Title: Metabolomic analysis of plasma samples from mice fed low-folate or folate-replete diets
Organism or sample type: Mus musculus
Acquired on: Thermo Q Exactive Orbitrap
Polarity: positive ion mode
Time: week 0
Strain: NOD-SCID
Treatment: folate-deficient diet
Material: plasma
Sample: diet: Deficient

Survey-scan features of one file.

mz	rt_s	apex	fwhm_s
237.196	235	1.5e5	79
191.091	237	4.6e5	32
231.084	237	3.5e5	20
172.153	237	1.4e5	57
129.091	237	1.2e5	28
128.071	238	4.7e5	12
214.107	238	2.9e5	34
287.196	238	2.7e5	41
158.089	238	1.6e5	30
163.096	239	1.0e6	33
255.134	239	2.2e5	39
141.080	239	2.1e5	21
276.180	239	1.4e5	26
229.118	239	1.3e5	32
264.099	239	1.1e5	19
253.093	240	3.8e5	13
128.102	240	3.3e5	14
180.102	240	3.2e5	41
212.084	240	2.5e5	8
199.169	240	1.7e5	100
156.079	240	1.7e5	20
243.134	240	1.4e5	54
170.081	240	1.4e5	54
773.586	240	1.4e5	40
277.199	240	1.3e5	36
231.134	241	8.6e5	36
230.102	241	2.1e5	28
311.160	241	1.8e5	20
139.119	241	1.6e5	28
173.128	241	1.6e5	28
174.173	241	1.5e5	24
81.045	241	1.4e5	57
156.125	241	1.1e5	14
137.046	242	8.8e5	17
206.081	242	6.0e5	14
169.061	242	5.0e5	28
156.155	242	3.9e5	8
139.070	242	2.9e5	15
151.087	242	2.0e5	16
198.132	242	1.8e5	35
128.146	242	1.7e5	7
95.049	242	1.3e5	36
73.076	242	1.2e5	40
208.108	242	1.2e5	96
130.112	242	1.2e5	28
109.065	242	1.2e5	8
188.164	242	1.1e5	16
257.980	243	6.1e5	16
158.106	243	4.4e5	23
174.120	243	3.1e5	29
133.052	243	2.5e5	10
265.097	243	1.5e5	7
336.192	243	1.4e5	28
188.071	243	1.3e5	12
160.076	243	1.2e5	13
128.111	245	3.1e5	30
176.116	245	2.4e5	26
103.054	245	1.8e5	28
175.087	245	1.4e5	15
85.076	246	1.0e6	10
156.107	246	7.2e5	30
145.986	246	3.9e5	145
174.119	246	2.2e5	28
351.016	246	2.2e5	13
156.113	246	1.8e5	25
80.049	246	1.7e5	33
156.123	246	1.6e5	26
171.138	246	1.5e5	85
122.071	246	1.4e5	69
136.087	246	1.3e5	54
151.097	246	1.3e5	22
125.082	246	1.2e5	38
313.983	246	1.1e5	9
469.068	246	1.1e5	13
160.133	247	1.3e6	20
95.085	247	9.9e5	53
147.044	247	6.5e5	16
86.096	247	3.5e5	32
298.148	247	2.3e5	46
175.109	247	1.7e5	24
370.354	247	1.5e5	47
222.076	247	1.2e5	14
91.054	248	3.9e5	28
212.085	248	2.9e5	16
175.096	248	2.6e5	27
97.065	248	2.2e5	30
129.104	248	2.0e5	26
79.054	248	1.6e5	34
318.938	248	1.5e5	19
219.195	248	1.5e5	66
390.212	248	1.4e5	19
84.044	248	1.3e5	60
224.128	248	1.3e5	37
84.396	248	1.3e5	21
140.071	248	1.1e5	31
93.070	249	1.2e6	32
98.071	249	6.7e5	5
157.099	249	4.1e5	22
262.201	249	2.6e5	16
74.060	249	2.1e5	72
261.144	249	2.1e5	26
347.217	249	1.8e5	24
101.071	249	1.5e5	48
77.038	249	1.3e5	27
156.097	250	9.6e5	21
219.113	250	5.1e5	21
128.103	250	3.5e5	12
139.081	250	2.8e5	21
178.086	250	2.5e5	28
99.055	250	1.5e5	67
139.120	250	1.4e5	11
174.175	250	1.3e5	14
82.065	250	1.1e5	13
205.155	250	1.1e5	29
297.144	252	1.3e6	47
369.199	252	2.5e5	27
315.191	252	1.5e5	46
407.182	252	1.3e5	13
202.086	253	1.2e6	25
212.102	253	7.0e5	28
136.076	253	4.5e5	25
219.170	253	2.8e5	35
156.081	253	1.3e5	23
243.149	253	1.2e5	77
152.082	253	1.1e5	26
212.069	254	5.2e5	33
74.096	254	1.8e5	67
156.114	254	1.5e5	20
833.423	254	1.2e5	7
182.081	255	3.8e5	30
258.108	255	3.0e5	16
184.060	255	1.1e5	19
257.113	256	3.0e5	20
290.269	256	2.1e5	89
203.090	256	1.5e5	23
112.051	257	5.9e5	16
365.206	257	4.3e5	195
128.146	257	1.2e5	8
166.123	257	1.1e5	53
172.097	259	7.6e5	31
158.081	259	7.0e5	27
128.071	259	5.3e5	46
405.199	259	2.2e5	38
335.022	259	2.2e5	14
277.175	259	2.0e5	37
240.120	259	1.9e5	21
227.103	259	1.4e5	42
404.227	259	1.1e5	40
486.317	260	5.8e5	52
134.118	260	3.9e5	19
432.100	260	2.5e5	19
140.082	260	1.6e5	72
210.113	260	1.3e5	38
382.183	260	1.2e5	32
261.121	260	1.2e5	31
242.113	261	1.7e5	17
180.077	261	1.7e5	13
164.037	261	1.3e5	17
386.217	261	1.1e5	29
255.065	262	1.4e5	27
179.092	262	1.4e5	24
138.066	262	1.3e5	124
431.097	263	9.7e5	22
200.128	263	7.4e5	32
327.068	263	2.8e5	23
190.050	263	2.7e5	26
126.091	263	2.7e5	34
182.118	263	2.5e5	18
176.038	263	2.4e5	20
270.131	263	1.9e5	27
87.399	263	1.8e5	17
187.116	263	1.6e5	21
126.066	265	1.5e6	19
137.060	265	2.8e5	26
151.075	266	9.9e5	26
154.086	266	5.0e5	29
136.062	266	3.4e5	17
84.396	266	1.2e5	5
226.105	267	1.2e6	24
123.080	267	8.2e5	27
192.123	267	1.2e5	25
117.085	268	6.6e5	4
140.107	268	6.1e5	30
305.086	268	2.5e5	25
187.097	268	1.3e5	32
212.012	268	1.3e5	20
224.089	269	7.8e5	23
239.100	269	2.2e5	24
112.076	269	2.1e5	21
271.092	269	1.8e5	17
128.082	269	1.4e5	45
84.396	269	1.2e5	11
217.118	271	1.4e6	30
186.112	271	1.3e6	27
168.102	271	1.0e6	26
139.043	271	1.6e5	24
218.175	271	1.6e5	11
129.055	271	1.4e5	27
242.079	271	1.3e5	27
115.087	272	5.6e5	10
185.081	272	1.6e5	37
152.057	272	1.4e5	19
245.113	273	1.9e5	33
273.144	273	1.4e5	50
258.074	273	1.2e5	26
199.108	274	2.7e5	30
169.086	274	2.7e5	32
81.070	274	2.6e5	39
324.091	274	1.8e5	26
87.399	274	1.6e5	19
250.988	274	1.1e5	58
167.070	275	1.1e6	31
206.102	275	2.5e5	27
226.068	275	1.2e5	12
165.113	276	6.0e5	256
114.070	276	5.5e5	18
85.028	276	2.3e5	15
317.181	276	1.8e5	11
218.148	276	1.5e5	13
159.065	276	1.3e5	25
246.114	276	1.3e5	27
473.260	276	1.1e5	12
144.102	278	7.4e5	31
166.097	278	7.1e5	176
186.076	278	2.8e5	23
114.060	278	1.6e5	11
525.374	278	1.1e5	27
210.134	278	1.1e5	19
325.154	279	1.2e6	17
114.062	279	5.1e5	13
114.033	279	4.0e5	13
333.177	279	1.4e5	12
215.103	279	1.4e5	53
167.076	279	1.4e5	18
136.048	280	5.1e5	14
86.071	280	3.3e5	14
433.331	280	3.3e5	293
129.104	280	2.5e5	7
117.081	280	2.0e5	8
829.084	280	1.4e5	8
227.125	281	1.5e6	12
230.144	281	6.1e5	10
289.047	281	3.4e5	15
217.015	281	3.2e5	13
85.028	281	2.8e5	11
315.166	281	2.5e5	14
292.065	281	1.8e5	13
212.175	281	1.4e5	18
233.163	281	1.4e5	10
195.123	281	1.3e5	59
115.063	282	1.2e6	13
173.081	282	1.8e5	33
219.013	282	1.7e5	14
114.062	284	6.0e5	14
138.103	284	4.0e5	13
328.172	284	3.3e5	15
137.046	284	2.6e5	25
114.074	284	1.3e5	8
84.396	284	1.2e5	13
305.947	284	1.1e5	11
118.082	285	3.7e5	12
114.099	285	3.3e5	17
127.075	285	2.4e5	31
126.074	285	2.3e5	186
151.039	285	1.8e5	11
291.045	285	1.6e5	13
139.067	285	1.4e5	13
391.960	285	1.3e5	87
226.180	285	1.3e5	40
128.953	285	1.2e5	38
89.090	285	1.1e5	10
339.141	286	1.2e6	12
342.160	286	4.3e5	11
143.082	286	3.1e5	19
248.064	286	2.1e5	15
208.072	287	2.0e5	17
222.122	287	1.4e5	34
210.899	287	1.3e5	29
394.189	287	1.1e5	14
142.086	288	1.1e6	5
193.083	288	2.6e5	13
241.154	290	5.9e5	36
90.055	290	2.2e5	28
124.039	290	1.6e5	29
451.157	290	1.6e5	13
437.170	290	1.6e5	15
396.915	290	1.5e5	85
176.071	290	1.4e5	14
118.065	292	1.2e6	7
112.051	292	9.2e5	18
144.138	292	3.7e5	17
227.086	292	2.9e5	18
120.076	292	2.5e5	8
237.087	292	1.8e5	20
355.186	292	1.8e5	13
168.150	292	1.3e5	59
215.139	293	3.3e5	32
246.134	293	3.3e5	33
176.092	293	2.3e5	33
87.399	293	2.2e5	15
212.178	293	2.0e5	11
383.217	294	8.2e5	133
181.053	294	4.9e5	19
245.149	294	3.9e5	49
158.124	294	3.2e5	17
139.058	294	2.7e5	19
163.042	294	2.3e5	12
158.170	294	1.9e5	19
367.186	294	1.1e5	11
289.212	296	1.5e6	27
120.076	296	4.0e5	5
198.112	296	3.3e5	26
203.103	296	3.0e5	26
103.087	296	1.7e5	12
149.060	297	1.2e6	9
146.118	297	6.9e5	22
152.047	297	6.1e5	26
126.066	297	4.0e5	20
360.201	297	3.9e5	77
154.044	297	1.8e5	36
159.115	297	1.6e5	15
423.183	297	1.6e5	47
157.086	297	1.4e5	26
421.138	297	1.2e5	12
558.323	297	1.2e5	6
218.102	297	1.1e5	30
176.121	298	2.0e5	9
212.174	298	1.8e5	6
199.097	298	1.1e5	12
229.155	299	1.4e6	26
166.080	299	8.0e5	19
298.114	299	3.9e5	18
158.111	299	3.8e5	11
404.217	299	1.8e5	21
240.142	299	1.6e5	105
318.191	299	1.4e5	15
183.113	299	1.4e5	19
549.300	299	1.3e5	12
269.034	299	1.3e5	14
773.586	299	1.2e5	47
402.175	299	1.1e5	8
120.076	300	6.4e5	6
210.050	300	5.5e5	24
780.550	300	4.9e5	45
171.076	300	4.5e5	40
120.046	300	4.5e5	9
166.078	300	3.1e5	20
91.054	300	3.0e5	9
781.253	300	2.2e5	25
212.081	300	2.0e5	33
829.085	300	1.7e5	32
336.180	300	1.2e5	14
131.049	301	1.5e6	19
207.113	301	4.2e5	19
93.070	301	3.7e5	22
144.081	301	3.5e5	16
199.116	301	2.8e5	18
178.118	301	2.8e5	13
129.066	301	2.7e5	14
87.399	301	2.4e5	20
152.107	301	2.4e5	12
212.013	301	2.3e5	13
114.073	301	2.3e5	19
833.424	301	2.3e5	33
119.073	301	2.1e5	20
193.095	301	1.8e5	13
394.189	301	1.7e5	11
174.107	301	1.5e5	19
735.571	301	1.4e5	26
97.076	301	1.2e5	9
111.081	303	1.5e6	19
190.086	303	6.8e5	16
140.079	303	6.6e5	18
158.090	303	6.2e5	18
85.076	303	4.8e5	8
548.297	303	4.2e5	21
84.285	303	4.0e5	127
213.094	303	3.8e5	43
107.049	303	3.1e5	21
121.078	303	3.1e5	16
163.075	303	3.1e5	34
77.038	303	3.0e5	18
203.184	303	2.0e5	25
244.064	303	2.0e5	18
84.396	303	1.7e5	21
160.122	303	1.6e5	21
127.098	303	1.5e5	16
148.076	303	1.4e5	20
87.511	303	1.3e5	22
157.097	303	1.2e5	27
101.071	303	1.1e5	12
388.196	303	1.1e5	34
168.069	304	8.0e5	30
194.085	304	6.8e5	41
167.084	304	4.0e5	15
200.128	304	4.0e5	40
176.105	304	3.9e5	11
313.175	304	3.7e5	129
828.751	304	3.4e5	8
472.301	304	3.2e5	43
